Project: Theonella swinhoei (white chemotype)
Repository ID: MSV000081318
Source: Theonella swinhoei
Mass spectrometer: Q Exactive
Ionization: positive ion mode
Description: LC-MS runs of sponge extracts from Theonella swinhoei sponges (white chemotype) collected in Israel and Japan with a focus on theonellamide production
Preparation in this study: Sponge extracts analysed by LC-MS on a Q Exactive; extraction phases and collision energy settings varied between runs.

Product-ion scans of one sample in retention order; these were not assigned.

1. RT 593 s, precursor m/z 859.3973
226.1388 17
827.8593 33
834.3838 31
835.8808 26
841.3894 26
841.8924 100
842.3937 30
842.8919 37
843.4419 33
850.3986 31
850.8885 84
851.3910 85

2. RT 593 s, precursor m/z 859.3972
125.9711 13
132.1537 13
334.0459 23
616.0985 28
841.3814 100
841.8876 99
843.3913 26
850.3974 99
850.9084 68
851.3889 46
859.3896 50

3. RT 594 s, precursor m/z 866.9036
801.4033 48
802.3994 29
803.3900 12
833.4216 100
834.4287 54
835.4251 29
847.4409 25
848.4280 33
848.8892 7
849.4035 11
850.3965 12
857.3951 29
857.8983 23
859.8636 7

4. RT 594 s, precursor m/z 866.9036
801.4001 68
802.4024 58
803.4070 18
833.4242 100
834.4288 94
835.4323 61
847.4444 21
848.4377 49
848.9089 24
849.4047 69
849.9154 18
857.4026 43
857.9082 28
858.3947 16

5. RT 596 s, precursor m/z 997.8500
214.9776 7
278.2809 7
328.1842 66
329.1861 8
871.8219 15
884.8243 43
885.3273 20
885.8254 88
886.3159 100
886.8240 41
893.8380 13
894.8303 11
895.3217 11
895.8194 12

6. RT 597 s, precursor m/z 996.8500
184.0902 17
328.1841 100
871.8254 15
876.3185 14
877.3152 13
877.8292 13
884.8323 56
885.3282 79
885.8235 71
886.3213 60
886.8284 38
894.3257 13
894.8301 12
895.3129 11

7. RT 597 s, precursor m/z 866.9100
786.4349 15
801.3967 100
802.3994 68
833.4296 17
835.4026 20
841.8853 16
847.4435 67
848.4067 42
849.4052 48
849.8882 17
850.3936 15
857.3951 45
857.9099 40
866.9082 16

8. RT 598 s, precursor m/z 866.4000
801.3917 100
802.4031 53
833.4280 16
835.3840 15
841.3893 30
847.4513 63
848.4223 38
848.9017 14
849.4109 55
850.3989 34
857.3978 34
857.9012 29
858.3914 25
864.4744 53

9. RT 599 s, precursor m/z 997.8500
184.0901 28
328.1835 100
870.8265 10
872.3259 20
876.8137 17
877.3170 18
884.8229 46
885.3234 80
885.8224 97
886.3242 96
886.8224 31
887.3328 17
894.8281 28
895.3277 22

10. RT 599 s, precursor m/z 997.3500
184.0904 21
328.1834 95
863.8168 18
876.3231 22
876.8240 30
884.8218 54
885.3231 51
885.8259 100
886.3217 74
886.8194 37
887.3239 23
894.3323 18
894.8282 25
895.3239 19

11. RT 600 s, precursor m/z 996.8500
184.0900 18
328.1837 82
329.1863 15
871.8235 15
876.3146 17
876.8118 29
877.3214 14
884.8270 70
885.3274 64
885.8242 100
886.3243 73
886.8303 23
894.3254 21
894.8298 14

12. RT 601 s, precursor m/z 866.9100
801.4000 100
802.3995 63
833.4312 25
841.8834 12
847.4406 45
848.4301 41
848.8923 23
849.4056 40
850.4009 13
850.8892 20
851.3926 12
857.4021 36
857.8947 46
858.3950 12
